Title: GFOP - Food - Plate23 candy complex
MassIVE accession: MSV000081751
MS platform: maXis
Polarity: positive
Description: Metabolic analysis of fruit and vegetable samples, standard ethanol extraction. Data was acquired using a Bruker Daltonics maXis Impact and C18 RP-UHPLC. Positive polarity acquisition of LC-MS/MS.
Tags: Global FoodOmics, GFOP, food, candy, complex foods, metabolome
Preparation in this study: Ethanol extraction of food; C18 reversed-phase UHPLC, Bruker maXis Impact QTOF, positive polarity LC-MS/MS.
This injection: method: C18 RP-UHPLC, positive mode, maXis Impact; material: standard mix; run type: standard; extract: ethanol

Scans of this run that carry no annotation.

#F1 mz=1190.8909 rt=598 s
MZ:146.9817; ab:17.13 / MZ:184.0731; ab:100.00 / MZ:185.0759; ab:8.10 / MZ:504.3427; ab:3.81 / MZ:599.4974; ab:3.77 / MZ:604.5344; ab:3.43 / MZ:625.5155; ab:13.40 / MZ:723.5018; ab:3.70 / MZ:749.5094; ab:22.66 / MZ:750.5168; ab:12.09 / MZ:782.5675; ab:19.14 / MZ:783.5718; ab:6.98 / MZ:786.6017; ab:37.35 / MZ:787.6033; ab:16.85 / MZ:788.6014; ab:5.17 / MZ:808.5823; ab:83.79 / MZ:809.5885; ab:40.99 / MZ:810.5914; ab:13.10

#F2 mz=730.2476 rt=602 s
MZ:184.0746; ab:100.00 / MZ:601.5022; ab:8.38 / MZ:727.4742; ab:10.14 / MZ:727.9659; ab:6.77 / MZ:728.4715; ab:5.02

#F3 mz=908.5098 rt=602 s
MZ:184.0718; ab:13.37 / MZ:303.9884; ab:5.35 / MZ:305.9807; ab:100.00 / MZ:306.9799; ab:13.09 / MZ:908.5059; ab:39.09

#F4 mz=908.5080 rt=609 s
MZ:184.0745; ab:3.06 / MZ:284.0034; ab:5.34 / MZ:303.9884; ab:5.85 / MZ:305.9812; ab:100.00 / MZ:306.9798; ab:17.90 / MZ:307.9786; ab:4.38 / MZ:603.5360; ab:4.24 / MZ:906.5122; ab:4.38 / MZ:908.5073; ab:43.92

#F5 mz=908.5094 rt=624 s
MZ:283.9971; ab:3.19 / MZ:303.9865; ab:5.38 / MZ:305.9807; ab:100.00 / MZ:306.9781; ab:11.27 / MZ:307.9808; ab:7.03 / MZ:603.5315; ab:3.06 / MZ:908.5062; ab:41.80

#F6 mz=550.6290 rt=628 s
MZ:298.3447; ab:4.33 / MZ:550.6283; ab:100.00

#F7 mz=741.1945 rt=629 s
MZ:149.0430; ab:35.55 / MZ:167.0559; ab:40.01 / MZ:221.0832; ab:10.36 / MZ:225.0434; ab:22.41 / MZ:239.0949; ab:37.72 / MZ:281.0488; ab:11.35 / MZ:285.0088; ab:16.91 / MZ:299.0622; ab:100.00 / MZ:300.0626; ab:30.83 / MZ:301.0600; ab:11.96 / MZ:308.2920; ab:10.08 / MZ:344.9768; ab:21.37 / MZ:355.0673; ab:26.27 / MZ:359.0296; ab:69.09 / MZ:360.0285; ab:23.54 / MZ:415.0385; ab:29.42 / MZ:416.0352; ab:15.72 / MZ:605.5506; ab:27.93

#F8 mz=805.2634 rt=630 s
MZ:86.0973; ab:9.16 / MZ:146.9816; ab:98.19 / MZ:164.9924; ab:7.01 / MZ:167.0563; ab:3.04 / MZ:184.0742; ab:5.81 / MZ:265.2481; ab:6.88 / MZ:467.2548; ab:10.83 / MZ:504.3452; ab:4.47 / MZ:526.3275; ab:3.64 / MZ:603.5352; ab:46.31 / MZ:604.5367; ab:15.10 / MZ:605.5410; ab:3.04 / MZ:625.5164; ab:100.00 / MZ:626.5222; ab:30.10 / MZ:627.5253; ab:6.49 / MZ:749.5089; ab:97.61 / MZ:750.5151; ab:29.44 / MZ:751.5346; ab:4.63

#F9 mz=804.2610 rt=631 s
MZ:86.0954; ab:6.66 / MZ:146.9818; ab:100.00 / MZ:164.9919; ab:7.32 / MZ:184.0730; ab:16.27 / MZ:196.0715; ab:4.20 / MZ:355.0684; ab:3.87 / MZ:467.2548; ab:9.61 / MZ:504.3556; ab:7.45 / MZ:526.3341; ab:4.95 / MZ:603.5344; ab:49.27 / MZ:604.5352; ab:14.18 / MZ:625.4513; ab:4.87 / MZ:625.5164; ab:94.53 / MZ:626.5241; ab:22.01 / MZ:749.5084; ab:81.74 / MZ:750.5127; ab:25.00 / MZ:751.5184; ab:3.33

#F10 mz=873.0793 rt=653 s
MZ:475.2889; ab:7.76 / MZ:577.5157; ab:7.98 / MZ:591.3727; ab:5.69 / MZ:707.4468; ab:7.42 / MZ:873.0776; ab:100.00

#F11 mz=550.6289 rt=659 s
MZ:550.6281; ab:100.00

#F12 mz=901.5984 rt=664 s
MZ:99.0811; ab:4.46 / MZ:549.4872; ab:5.05 / MZ:551.5107; ab:10.02 / MZ:552.5035; ab:4.84 / MZ:577.5240; ab:16.46 / MZ:578.5226; ab:8.92 / MZ:707.4586; ab:4.75 / MZ:708.4547; ab:3.41 / MZ:879.0922; ab:3.49 / MZ:901.5998; ab:100.00

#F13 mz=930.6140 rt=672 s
MZ:87.0450; ab:7.79 / MZ:157.1240; ab:4.47 / MZ:417.2472; ab:3.81 / MZ:533.3262; ab:3.57 / MZ:577.5186; ab:8.90 / MZ:578.5244; ab:4.35 / MZ:591.3727; ab:7.95 / MZ:603.5364; ab:3.98 / MZ:707.4666; ab:4.26 / MZ:765.4972; ab:5.78 / MZ:823.5298; ab:4.84 / MZ:881.5947; ab:3.77 / MZ:928.6438; ab:3.77 / MZ:930.6207; ab:100.00

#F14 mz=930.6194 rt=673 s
MZ:87.0445; ab:6.23 / MZ:157.1257; ab:3.13 / MZ:417.2449; ab:3.38 / MZ:533.3278; ab:2.65 / MZ:577.5193; ab:5.71 / MZ:591.3746; ab:2.75 / MZ:592.3673; ab:3.34 / MZ:603.5362; ab:6.02 / MZ:604.5327; ab:3.27 / MZ:707.4662; ab:6.62 / MZ:765.5044; ab:3.24 / MZ:823.5358; ab:3.83 / MZ:824.5376; ab:2.75 / MZ:928.6370; ab:4.00 / MZ:930.6188; ab:100.00

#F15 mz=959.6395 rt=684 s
MZ:87.0445; ab:5.87 / MZ:417.2445; ab:4.45 / MZ:533.3244; ab:4.60 / MZ:591.3743; ab:3.46 / MZ:649.4116; ab:4.65 / MZ:707.4515; ab:4.21 / MZ:765.4819; ab:4.13 / MZ:881.5913; ab:3.82 / MZ:959.6368; ab:100.00

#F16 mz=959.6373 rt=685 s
MZ:533.3348; ab:4.90 / MZ:707.4489; ab:6.20 / MZ:881.5793; ab:3.73 / MZ:959.6401; ab:100.00

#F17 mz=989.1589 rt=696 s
MZ:475.2931; ab:4.68 / MZ:707.4661; ab:4.38 / MZ:881.5772; ab:4.48 / MZ:986.6829; ab:7.39 / MZ:989.1556; ab:100.00

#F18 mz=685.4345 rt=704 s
MZ:685.4355; ab:100.00

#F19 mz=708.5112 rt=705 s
MZ:439.2051; ab:12.72 / MZ:495.2657; ab:93.51 / MZ:496.2713; ab:29.42 / MZ:551.3284; ab:97.46 / MZ:552.3334; ab:45.92 / MZ:553.3270; ab:6.16 / MZ:607.3928; ab:99.46 / MZ:608.3950; ab:39.14 / MZ:609.3967; ab:9.99 / MZ:663.4548; ab:100.00 / MZ:664.4575; ab:58.35 / MZ:665.4549; ab:13.66

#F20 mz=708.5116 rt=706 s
MZ:439.2072; ab:10.16 / MZ:440.2077; ab:3.08 / MZ:495.2661; ab:65.19 / MZ:496.2679; ab:20.98 / MZ:497.2752; ab:3.25 / MZ:551.3290; ab:93.31 / MZ:552.3331; ab:30.76 / MZ:553.3334; ab:6.23 / MZ:607.3912; ab:100.00 / MZ:608.3940; ab:42.19 / MZ:609.3964; ab:6.54 / MZ:663.4548; ab:81.79 / MZ:664.4568; ab:42.94 / MZ:665.4570; ab:8.63

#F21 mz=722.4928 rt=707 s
MZ:439.2092; ab:6.24 / MZ:495.2666; ab:27.12 / MZ:496.2709; ab:8.44 / MZ:551.3304; ab:32.20 / MZ:552.3325; ab:11.96 / MZ:607.3932; ab:31.30 / MZ:608.3922; ab:13.71 / MZ:663.4535; ab:21.89 / MZ:664.4585; ab:9.28 / MZ:665.4597; ab:3.64 / MZ:685.4372; ab:100.00 / MZ:686.4382; ab:30.30

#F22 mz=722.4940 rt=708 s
MZ:439.2026; ab:3.45 / MZ:495.2651; ab:25.81 / MZ:496.2716; ab:9.87 / MZ:551.3297; ab:30.15 / MZ:552.3303; ab:11.93 / MZ:607.3896; ab:34.79 / MZ:608.3951; ab:13.55 / MZ:663.4525; ab:21.59 / MZ:664.4571; ab:12.46 / MZ:685.4363; ab:100.00 / MZ:686.4384; ab:29.66

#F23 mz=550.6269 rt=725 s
MZ:298.3430; ab:4.21 / MZ:550.6288; ab:100.00

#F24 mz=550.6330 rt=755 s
MZ:550.6287; ab:100.00
